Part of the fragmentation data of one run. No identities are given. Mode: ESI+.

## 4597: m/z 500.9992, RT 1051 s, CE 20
33-100%: 268.9979; 186.9944; 104.9923; 254.9822; 418.9899
8-33%: 433.0047; 172.9794; 351.0012; 336.9853
0-8%: 270.0014; 500.9960; 90.9764

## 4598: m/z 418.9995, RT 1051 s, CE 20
33-100%: 104.9926; 186.9947; 268.9978; 254.9821
8-33%: 172.9788
0-8%: 90.9768

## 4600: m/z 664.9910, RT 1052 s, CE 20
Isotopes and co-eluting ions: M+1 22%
33-100%: 268.9973; 500.9907; 515.0078; 433.0059
8-33%: 254.9820; 418.9890; 351.0018; 186.9942; 582.9947; 501.9961
0-8%: 270.0010; 516.0108; 336.9840; 104.9923

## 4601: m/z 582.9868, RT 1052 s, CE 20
33-100%: 268.9980; 186.9944; 433.0053
8-33%: 254.9822; 418.9901; 500.9911; 104.9924; 515.0098
0-8%: 270.0022; 501.9972; 350.9998

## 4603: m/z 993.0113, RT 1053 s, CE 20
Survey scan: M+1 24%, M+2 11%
33-100%: 515.0102; 993.0109; 433.0070; 664.9971; 679.0171; 829.0002; 500.9918; 597.0139
8-33%: 747.0104; 269.0002; 843.0195; 516.0116; 761.0152; 582.9966

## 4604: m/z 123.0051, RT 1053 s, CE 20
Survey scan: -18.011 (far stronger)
33-100%: 81.0313

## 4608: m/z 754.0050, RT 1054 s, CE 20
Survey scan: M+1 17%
33-100%: 515.0079; 268.9972; 433.0045; 500.9940
8-33%: 351.0011; 186.9943; 597.0135; 679.0115; 418.9883; 516.0105; 582.9973; 664.9999; 104.9920; 270.0021

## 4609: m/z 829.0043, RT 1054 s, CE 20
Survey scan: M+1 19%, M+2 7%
33-100%: 515.0076; 433.0041; 500.9933; 829.0027; 664.9968; 418.9892; 268.9982
8-33%: 516.0116; 679.0148; 351.0006; 582.9931; 597.0128; 747.0028; 502.0002

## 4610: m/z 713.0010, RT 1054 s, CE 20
33-100%: 268.9975; 433.0040; 515.0082
8-33%: 500.9923; 597.0101; 186.9940; 418.9897; 351.0011; 104.9921; 254.9807; 679.0137; 582.9935; 516.0112; 664.9987

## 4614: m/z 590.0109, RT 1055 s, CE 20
33-100%: 268.9984; 433.0056
8-33%: 186.9949; 515.0093; 104.9925; 254.9821; 500.9935; 418.9904; 351.0008
0-8%: 270.0018; 434.0099; 516.0155; 582.9946

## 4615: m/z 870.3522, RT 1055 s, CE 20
33-100%: 515.0070; 433.0051; 268.9968
8-33%: 597.0109; 679.0127; 843.0212; 761.0119; 500.9911; 516.0105; 186.9946; 351.0026

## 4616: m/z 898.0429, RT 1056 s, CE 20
33-100%: 515.0071; 433.0045; 268.9976; 597.0103
8-33%: 679.0160; 843.0182; 761.0178; 516.0104

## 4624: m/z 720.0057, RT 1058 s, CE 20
33-100%: 268.9978; 515.0084; 433.0047
8-33%: 597.0110; 679.0146; 351.0019; 186.9946; 516.0119; 434.0081
0-8%: 270.0019; 104.9921; 680.0176; 598.0158

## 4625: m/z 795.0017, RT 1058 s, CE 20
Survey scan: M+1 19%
33-100%: 515.0079; 433.0043; 268.9977; 597.0103
8-33%: 500.9908; 679.0115; 418.9898; 516.0121; 582.9938; 664.9983; 351.0017; 186.9950; 434.0074; 269.9990

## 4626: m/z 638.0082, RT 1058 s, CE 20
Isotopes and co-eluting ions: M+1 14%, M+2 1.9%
33-100%: 268.9978; 433.0045; 515.0073
8-33%: 186.9947; 597.0113; 104.9926; 351.0011
0-8%: 516.0102; 434.0096; 270.0020

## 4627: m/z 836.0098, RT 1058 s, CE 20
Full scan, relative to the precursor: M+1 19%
33-100%: 515.0073; 433.0040; 268.9983
8-33%: 597.0109; 679.0125; 500.9940; 665.0002; 516.0132; 761.0096; 418.9883; 351.0020; 829.0015; 582.9975; 186.9944

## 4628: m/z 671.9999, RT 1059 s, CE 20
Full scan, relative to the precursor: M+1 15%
33-100%: 268.9984; 433.0047; 515.0087
8-33%: 500.9927; 186.9946; 351.0011; 418.9888; 104.9922; 597.0117; 665.0007; 254.9812; 582.9969
0-8%: 434.0100; 516.0142

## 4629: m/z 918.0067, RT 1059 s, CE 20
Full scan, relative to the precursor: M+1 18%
33-100%: 515.0079; 433.0042; 268.9979; 679.0140
8-33%: 597.0123; 843.0181; 761.0140; 500.9905; 829.0049; 516.0115; 665.0022; 582.9910; 746.9975
0-8%: 911.0090

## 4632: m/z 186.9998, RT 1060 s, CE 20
33-100%: 104.9923

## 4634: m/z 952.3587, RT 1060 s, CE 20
33-100%: 515.0076; 433.0049; 268.9974; 597.0103
8-33%: 679.0146; 843.0129; 761.0231; 761.0017; 500.9924

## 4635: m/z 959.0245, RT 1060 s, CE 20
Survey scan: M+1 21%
33-100%: 515.0068; 433.0037; 679.0131
8-33%: 597.0087; 268.9980; 761.0111; 843.0116; 959.0234; 925.0267; 664.9935; 500.9932; 829.0073; 516.0086; 746.9958

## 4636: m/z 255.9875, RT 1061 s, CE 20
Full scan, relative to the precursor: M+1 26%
33-100%: 104.9923
8-33%: 90.9768
0-8%: 186.9947; 172.9786

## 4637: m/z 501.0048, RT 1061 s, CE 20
33-100%: 268.9974; 186.9944; 104.9924; 254.9823
8-33%: 418.9887; 433.0052; 172.9796; 351.0007
0-8%: 336.9852; 270.0014

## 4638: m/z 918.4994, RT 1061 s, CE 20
33-100%: 515.0090; 433.0046; 268.9978; 597.0071; 679.0096
8-33%: 500.9969; 843.0142; 761.0143; 829.0069; 516.0114; 746.9995; 582.9977; 351.0012; 911.0108

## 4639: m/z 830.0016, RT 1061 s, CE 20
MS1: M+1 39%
33-100%: 515.0090; 433.0052; 500.9936; 268.9980; 664.9979; 418.9904
8-33%: 679.0156; 597.0121; 516.0156; 582.9914; 830.0081; 351.0016; 746.9979; 501.9995

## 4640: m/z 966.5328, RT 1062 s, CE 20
33-100%: 515.0082; 433.0057; 597.0127; 679.0150; 843.0146
8-33%: 761.0179; 925.0242; 268.9973; 351.0016; 844.0197; 680.0193; 516.0112; 598.0129
0-8%: 926.0204

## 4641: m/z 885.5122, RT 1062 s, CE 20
33-100%: 515.0078; 433.0042; 679.0152; 597.0110; 268.9990
8-33%: 761.0181; 843.0155; 516.0110; 598.0172; 351.0023
0-8%: 434.0117; 680.0161; 844.0256; 762.0171

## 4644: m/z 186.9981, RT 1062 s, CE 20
33-100%: 104.9924

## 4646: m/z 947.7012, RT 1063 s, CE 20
33-100%: 515.0070; 433.0056; 268.9989; 597.0140
8-33%: 500.9963; 679.0172; 761.0176; 843.0156; 516.0070

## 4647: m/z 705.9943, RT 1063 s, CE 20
33-100%: 268.9976; 433.0040; 515.0072
8-33%: 186.9940; 500.9903; 104.9919; 418.9865; 351.0008; 597.0084; 679.0069; 254.9829; 516.0144
0-8%: 434.0067

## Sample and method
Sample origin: Homo sapiens
Instrument: Bruker Impact II QqTOF
Sample: method: HILIC; SeQuant ZIC-pHILIC Column; Bruker Impact II QqTOF; clinical group: decompensated NAFLD-related cirrhosis; material: serum; chromatography: HILIC; SeQuant ZIC-pHILIC Column
Title: Cirrhosis-related metabolomics study
